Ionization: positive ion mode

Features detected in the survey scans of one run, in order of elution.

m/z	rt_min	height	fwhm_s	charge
555.577	17.12	2.1e1	3	-
533.481	17.12	1.9e1	7	-
492.451	17.12	1.7e1	7	-
511.504	17.12	1.6e1	4	-
564.552	17.13	7.3e1	8	-
648.644	17.13	6.1e1	7	-
534.505	17.13	4.0e1	9	-
686.653	17.13	3.8e1	6	-
656.607	17.13	3.4e1	5	-
629.567	17.13	2.4e1	6	-
494.467	17.13	2.3e1	12	-
669.612	17.13	2.1e1	5	-
326.885	17.13	2.1e1	5	-
545.482	17.13	2.1e1	4	-
778.632	17.13	2.0e1	3	-
217.109	17.13	1.9e1	5	-
596.608	17.14	7.1e1	14	-
564.545	17.14	6.7e1	11	-
642.604	17.14	3.1e1	4	-
566.887	17.14	2.9e1	10	-
537.511	17.14	2.7e1	4	-
639.676	17.14	2.5e1	4	-
544.487	17.14	1.9e1	7	-
604.579	17.15	7.4e1	28	-
273.172	17.15	5.3e1	2	-
526.529	17.15	5.1e1	13	-
581.578	17.15	4.4e1	7	-
633.607	17.15	3.8e1	7	-
321.318	17.15	3.6e1	4	-
531.388	17.15	3.4e1	7	-
182.188	17.15	3.0e1	7	-
572.519	17.15	2.7e1	4	-
542.560	17.15	2.7e1	6	-
566.566	17.16	7.2e1	8	-
624.636	17.16	6.3e1	10	1
610.628	17.16	5.7e1	8	-
692.691	17.16	4.6e1	7	-
607.585	17.16	4.5e1	7	-
591.564	17.16	4.0e1	6	-
508.487	17.16	3.6e1	13	-
663.663	17.16	3.5e1	13	-
182.195	17.16	3.4e1	15	-
651.652	17.16	3.1e1	6	-
561.510	17.16	2.8e1	8	-
576.550	17.17	6.6e1	11	-
538.538	17.17	6.1e1	6	-
859.614	17.17	4.8e1	6	1
649.644	17.17	4.1e1	5	-
609.618	17.17	4.0e1	10	-
702.687	17.17	3.9e1	5	-
510.502	17.17	3.5e1	9	-
716.708	17.17	3.3e1	4	-
520.492	17.17	3.0e1	9	-
728.690	17.17	2.7e1	5	-
506.472	17.17	2.4e1	4	-
393.297	17.17	2.0e1	6	-
466.412	17.17	2.0e1	5	-
632.611	17.17	7.0e1	42	-
618.588	17.17	6.9e1	11	-
540.542	17.17	5.7e1	8	-
616.583	17.17	5.7e1	13	-
609.611	17.17	4.2e1	8	-
603.566	17.17	4.1e1	4	-
647.622	17.17	3.9e1	9	-
569.586	17.17	3.2e1	32	-
675.651	17.17	3.1e1	2	-
645.617	17.17	2.9e1	6	-
659.628	17.17	2.7e1	7	-
498.896	17.17	2.7e1	6	-
413.274	17.18	7.3e1	14	1
579.566	17.18	5.8e1	15	-
536.520	17.18	5.2e1	13	-
666.682	17.18	4.9e1	18	-
672.642	17.18	3.6e1	15	-
215.124	17.18	2.8e1	7	-
601.547	17.18	2.8e1	4	-
643.585	17.18	2.3e1	3	-
746.747	17.18	2.0e1	6	-
625.534	17.18	2.0e1	5	-
702.860	17.18	1.9e1	4	-
550.529	17.19	6.3e1	14	1
554.562	17.19	5.5e1	14	-
621.619	17.19	4.9e1	5	-
487.355	17.19	4.5e1	5	-
694.717	17.19	3.8e1	8	-
665.674	17.19	3.5e1	5	-
512.511	17.19	3.4e1	5	-
586.533	17.19	3.4e1	15	-
573.516	17.19	2.9e1	8	-
186.150	17.19	2.7e1	8	-
585.496	17.19	2.4e1	10	-
544.474	17.19	2.2e1	4	-
521.484	17.19	2.1e1	8	-
102.089	17.19	1.8e1	6	-
484.477	17.19	1.7e1	4	-
616.570	17.20	5.4e1	5	-
605.573	17.20	5.1e1	13	-
619.588	17.20	4.9e1	10	-
581.586	17.20	4.3e1	7	-
700.670	17.20	3.5e1	9	-
584.607	17.20	2.9e1	3	-
627.559	17.20	2.6e1	11	-
552.547	17.21	7.3e1	28	-
540.550	17.21	4.4e1	9	-
859.602	17.21	4.1e1	12	-
229.142	17.21	3.9e1	9	-
603.553	17.21	3.9e1	5	-
304.974	17.21	3.4e1	6	-
549.517	17.21	3.4e1	9	-
587.524	17.21	2.9e1	5	-
659.616	17.21	2.7e1	3	-
558.500	17.21	2.5e1	5	-
667.698	17.21	2.3e1	6	-
773.805	17.21	2.1e1	8	-
528.550	17.21	2.1e1	5	-
530.462	17.21	1.9e1	3	-
275.164	17.21	1.8e1	4	-
590.563	17.22	6.7e1	8	-
430.918	17.22	6.6e1	5	-
273.167	17.22	5.0e1	3	-
600.547	17.22	3.7e1	7	-
551.528	17.22	3.6e1	9	-
537.518	17.22	3.5e1	19	-
597.610	17.22	3.3e1	6	-
575.411	17.22	3.1e1	5	-
640.678	17.22	2.3e1	3	-
488.363	17.22	2.0e1	5	-
490.438	17.22	1.6e1	4	-
638.645	17.23	7.3e1	3	-
487.367	17.23	5.7e1	13	-
524.512	17.23	5.0e1	8	-
690.693	17.23	4.5e1	6	-
575.533	17.23	3.8e1	6	-
401.933	17.23	3.7e1	6	-
651.670	17.23	3.5e1	4	-
512.521	17.23	2.9e1	7	-
440.950	17.23	1.7e1	6	-
550.535	17.23	6.4e1	7	-
678.670	17.23	5.9e1	5	-
658.627	17.23	4.4e1	9	-
605.584	17.23	4.4e1	6	-
605.901	17.23	3.0e1	6	-
385.286	17.23	2.2e1	3	-
707.485	17.23	2.0e1	6	-
541.545	17.23	1.7e1	4	-
530.844	17.23	1.6e1	6	-
718.699	17.24	3.5e1	7	-
598.523	17.24	2.4e1	4	-
760.761	17.24	1.9e1	5	-
610.630	17.25	6.8e1	6	-
574.528	17.25	4.4e1	25	-
469.923	17.25	4.4e1	8	-
510.497	17.25	3.9e1	4	-
570.594	17.25	3.4e1	17	-
571.488	17.25	2.9e1	8	-
520.483	17.25	2.7e1	6	-
400.321	17.25	2.1e1	4	-
518.469	17.25	1.8e1	4	-
662.654	17.26	7.1e1	17	-
624.636	17.26	6.1e1	6	-
690.678	17.26	4.8e1	12	1
680.709	17.26	3.9e1	3	-
217.107	17.26	2.5e1	4	-
444.338	17.26	2.3e1	5	-
555.581	17.26	2.3e1	6	-
186.147	17.26	2.1e1	7	-
112.086	17.26	2.0e1	7	-
533.495	17.26	1.8e1	5	-
756.730	17.26	1.7e1	6	-
538.527	17.27	7.0e1	5	-
633.617	17.27	4.2e1	6	-
621.617	17.27	4.0e1	4	-
631.590	17.27	3.4e1	5	-
599.531	17.27	2.6e1	7	-
634.880	17.27	2.4e1	5	-
197.979	17.27	2.0e1	5	-
660.642	17.28	7.4e1	27	-
607.584	17.28	5.4e1	4	-
588.555	17.28	5.1e1	7	-
642.593	17.28	3.8e1	7	-
561.513	17.28	3.6e1	5	-
698.662	17.28	3.3e1	7	-
669.614	17.28	2.3e1	4	-
103.956	17.28	2.0e1	11	-
545.477	17.28	1.9e1	3	-
508.934	17.28	1.8e1	5	-
694.496	17.28	5.6e1	6	-
355.284	17.28	5.2e1	17	-
575.422	17.28	3.6e1	4	-
687.649	17.28	2.9e1	7	-
679.669	17.28	2.8e1	3	-
747.533	17.28	2.6e1	4	-
802.789	17.28	2.0e1	5	-
576.542	17.29	6.6e1	8	-
536.509	17.29	4.5e1	6	-
686.656	17.29	3.8e1	6	-
534.499	17.29	3.5e1	4	-
563.542	17.29	3.1e1	4	-
612.644	17.29	2.7e1	5	-
717.702	17.29	2.1e1	3	-
430.912	17.30	7.1e1	15	-
649.641	17.30	6.1e1	5	-
560.516	17.30	4.4e1	11	-
690.694	17.30	4.1e1	3	-
572.515	17.30	3.6e1	10	-
553.547	17.30	3.5e1	11	-
498.900	17.30	3.2e1	20	-
584.602	17.30	3.1e1	5	-
597.626	17.30	2.5e1	6	-
568.580	17.31	7.1e1	20	-
672.634	17.31	5.1e1	18	-
581.575	17.31	4.6e1	4	-
522.502	17.31	4.4e1	8	-
553.554	17.31	4.0e1	4	-
583.606	17.31	4.0e1	7	-
182.194	17.31	3.6e1	6	-
734.764	17.31	3.4e1	5	-
521.494	17.31	1.9e1	5	-
442.299	17.32	5.7e1	4	-
645.609	17.32	4.7e1	7	-
619.597	17.32	4.6e1	8	-
589.534	17.32	4.5e1	7	-
670.632	17.32	3.8e1	8	-
556.571	17.32	2.8e1	4	-
732.739	17.32	2.3e1	3	-
525.519	17.32	2.2e1	4	-
301.157	17.32	2.2e1	6	-
809.858	17.32	1.7e1	12	-
429.316	17.32	1.6e1	7	-
400.310	17.33	2.5e1	2	-
1021.630	17.33	1.7e1	3	-
644.605	17.34	6.2e1	28	-
638.648	17.34	5.8e1	6	-
635.634	17.34	5.0e1	10	-
413.272	17.34	4.9e1	8	-
579.558	17.34	4.8e1	6	-
551.539	17.34	3.7e1	8	-
524.520	17.34	3.7e1	6	-
716.697	17.34	3.5e1	12	-
420.320	17.34	3.0e1	6	-
102.092	17.34	2.4e1	8	-
562.532	17.34	6.1e1	37	-
637.645	17.34	4.2e1	5	-
498.502	17.34	2.6e1	8	-
544.479	17.34	2.0e1	4	-
664.668	17.35	6.9e1	35	-
688.672	17.35	5.4e1	27	-
443.331	17.35	5.3e1	6	-
591.562	17.35	4.6e1	10	-
577.543	17.35	3.8e1	10	-
702.688	17.35	3.8e1	10	-
629.588	17.35	3.5e1	3	-
605.892	17.35	3.4e1	3	-
675.655	17.35	3.0e1	5	-
532.481	17.35	2.8e1	4	-
555.574	17.35	2.8e1	11	-
576.551	17.36	6.1e1	2	-
422.341	17.36	4.3e1	4	-
589.547	17.36	3.8e1	10	-
617.581	17.36	3.6e1	3	-
427.312	17.36	2.1e1	4	-
652.669	17.37	5.6e1	8	-
684.208	17.37	3.7e1	10	-
520.484	17.37	3.5e1	9	-
665.684	17.37	3.5e1	10	-
304.975	17.37	3.4e1	4	-
661.635	17.37	3.4e1	5	-
634.884	17.37	3.1e1	4	-
619.444	17.37	2.9e1	11	-
515.360	17.37	2.7e1	8	-
511.498	17.37	2.6e1	5	-
696.641	17.37	2.5e1	4	-
841.796	17.37	2.1e1	10	-
624.633	17.38	7.0e1	12	-
596.610	17.38	6.8e1	6	-
567.565	17.38	3.8e1	5	-
182.191	17.38	3.8e1	7	-
512.516	17.38	3.7e1	6	-
693.720	17.38	2.0e1	3	-
642.600	17.39	4.7e1	11	-
603.563	17.39	4.1e1	4	-
701.683	17.39	2.5e1	8	-
527.526	17.39	1.7e1	4	-
564.543	17.39	7.0e1	8	-
526.536	17.39	4.1e1	10	-
659.623	17.39	3.3e1	15	-
547.498	17.39	3.1e1	10	-
700.216	17.39	2.6e1	7	-
575.410	17.39	2.5e1	2	-
699.235	17.39	1.9e1	5	-
557.471	17.39	1.8e1	4	-
440.954	17.39	1.7e1	5	-
756.733	17.39	1.7e1	6	-
630.593	17.40	5.8e1	30	-
647.628	17.40	3.9e1	13	-
102.129	17.40	3.3e1	18	-
549.513	17.40	3.3e1	7	-
510.493	17.40	3.1e1	5	-
685.203	17.40	2.8e1	5	-
626.664	17.40	2.6e1	2	-
700.228	17.40	2.4e1	5	-
652.660	17.41	6.3e1	8	-
692.694	17.41	4.8e1	12	-
628.573	17.41	4.0e1	3	-
691.699	17.41	2.7e1	13	-
506.471	17.41	2.5e1	6	-
689.162	17.41	2.4e1	7	-
559.490	17.41	2.0e1	3	-
773.785	17.41	1.9e1	10	-
690.156	17.41	1.9e1	4	-
536.513	17.42	5.2e1	15	-
718.716	17.42	4.1e1	12	-
619.590	17.42	4.0e1	3	-
617.569	17.42	3.5e1	6	-
686.667	17.42	3.4e1	6	-
525.530	17.42	2.6e1	4	-
496.481	17.42	2.3e1	13	-
538.534	17.43	5.9e1	13	-
658.629	17.43	4.9e1	11	-
563.532	17.43	3.9e1	8	-
598.524	17.43	3.5e1	6	-
684.643	17.43	3.1e1	4	-
677.677	17.43	3.0e1	3	-
698.653	17.43	2.9e1	5	-
584.609	17.43	2.9e1	3	-
717.728	17.43	2.2e1	6	-
508.938	17.43	1.8e1	9	-
724.679	17.43	1.7e1	3	-
540.548	17.44	5.2e1	20	-
623.448	17.44	4.6e1	8	-
455.308	17.44	4.5e1	9	-
605.903	17.44	3.4e1	4	-
766.733	17.44	2.1e1	4	-
457.313	17.44	1.7e1	5	-
352.360	17.45	6.4e1	3	-
553.549	17.45	3.8e1	11	-
551.529	17.45	3.7e1	10	-
570.590	17.45	3.6e1	9	-
587.530	17.45	3.4e1	5	-
670.620	17.45	3.0e1	8	1
304.972	17.45	2.9e1	4	-
514.533	17.45	2.2e1	20	-
186.153	17.45	1.7e1	7	-
590.565	17.45	6.8e1	7	-
576.546	17.45	6.0e1	21	-
605.579	17.45	5.5e1	9	-
598.614	17.45	3.1e1	7	-
129.989	17.46	5.6e1	46	-
560.523	17.46	4.2e1	3	-
591.561	17.46	3.8e1	4	-
651.661	17.46	3.6e1	5	-
572.514	17.46	3.0e1	4	-
629.572	17.46	2.9e1	8	-
535.497	17.46	2.9e1	5	-
684.652	17.46	2.7e1	5	-
469.927	17.47	5.0e1	13	-
672.643	17.47	4.6e1	4	-
129.986	17.47	4.4e1	5	-
656.607	17.47	4.2e1	9	-
215.124	17.47	3.3e1	5	-
102.126	17.47	3.1e1	10	-
732.732	17.47	3.0e1	7	-
682.632	17.47	2.5e1	5	-
746.755	17.47	2.0e1	8	-
569.843	17.47	1.7e1	4	-
582.596	17.48	6.6e1	8	-
273.171	17.48	4.5e1	3	-
642.585	17.48	3.9e1	5	-
399.311	17.48	3.8e1	9	-
625.645	17.48	3.2e1	5	-
103.959	17.48	2.1e1	8	-
809.852	17.48	1.6e1	5	-
596.612	17.49	6.5e1	4	-
616.578	17.49	6.3e1	10	-
635.628	17.49	4.4e1	10	-
566.891	17.49	3.8e1	13	-
589.545	17.49	3.6e1	10	-
339.350	17.49	2.6e1	5	-
720.747	17.49	2.4e1	5	-
508.930	17.49	2.2e1	7	-
605.894	17.49	2.0e1	5	-
1221.740	17.49	1.8e1	6	-
664.659	17.50	6.2e1	8	-
638.646	17.50	6.0e1	5	-
602.557	17.50	6.0e1	50	-
554.562	17.50	5.6e1	30	-
593.574	17.50	4.8e1	4	-
692.695	17.50	4.7e1	6	-
666.676	17.50	4.5e1	12	-
614.557	17.50	4.3e1	11	-
565.553	17.50	3.9e1	13	-
326.342	17.50	3.8e1	2	-
661.649	17.50	3.6e1	8	-
487.360	17.50	2.6e1	8	-
545.475	17.50	1.9e1	6	-
102.090	17.50	1.9e1	9	-
673.886	17.50	1.8e1	10	-
621.616	17.50	4.0e1	8	-
643.596	17.50	2.6e1	9	-
509.488	17.50	2.2e1	10	-
